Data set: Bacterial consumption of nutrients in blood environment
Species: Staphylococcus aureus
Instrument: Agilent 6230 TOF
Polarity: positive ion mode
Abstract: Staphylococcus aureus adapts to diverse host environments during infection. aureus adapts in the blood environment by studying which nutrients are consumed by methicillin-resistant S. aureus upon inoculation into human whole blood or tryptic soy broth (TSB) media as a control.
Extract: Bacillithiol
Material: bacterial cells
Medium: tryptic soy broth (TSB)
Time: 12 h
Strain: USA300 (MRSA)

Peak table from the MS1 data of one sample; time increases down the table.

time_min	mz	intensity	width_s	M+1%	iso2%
8.05	399.204	6.8e3	36	-	-
8.07	70.066	3.0e4	92	-	-
8.07	83.050	7.0e3	4	-	-
8.07	477.010	5.8e3	66	-	-
8.07	436.217	5.8e3	85	-	-
8.07	544.997	5.7e3	62	-	-
8.08	250.186	6.8e3	71	-	-
8.10	261.133	2.5e4	96	-	-
8.10	151.085	1.6e4	68	-	-
8.10	220.073	7.5e3	21	-	-
8.10	437.243	7.3e3	143	-	-
8.13	169.091	2.7e4	126	-	-
8.13	127.074	1.7e4	146	-	-
8.13	431.186	6.3e3	14	-	-
8.17	371.125	2.1e4	78	-	-
8.17	180.020	1.7e4	56	-	-
8.17	210.107	1.0e4	4	-	-
8.17	769.307	6.0e3	49	-	-
8.18	198.105	1.9e4	8	-	-
8.18	413.329	7.4e3	157	-	-
8.18	143.072	5.9e3	17	-	-
8.18	403.208	5.9e3	114	-	-
8.20	385.164	7.4e3	31	-	-
8.20	381.204	6.0e3	10	-	-
8.22	102.091	3.9e4	162	-	-
8.22	108.042	3.4e4	146	-	-
8.22	399.315	3.4e4	162	28	-
8.22	141.089	2.8e4	125	-	-
8.22	80.948	2.5e4	60	-	-
8.22	173.077	2.3e4	25	-	-
8.22	226.086	2.1e4	27	-	-
8.22	537.400	2.1e4	53	38	-
8.22	185.119	1.3e4	61	-	-
8.22	168.103	1.1e4	158	-	-
8.22	121.975	1.0e4	74	-	-
8.22	389.142	9.0e3	56	-	-
8.22	587.554	8.3e3	113	49	-
8.23	152.071	3.6e4	140	-	-
8.23	125.060	2.7e4	142	-	-
8.23	82.945	8.4e3	76	-	-
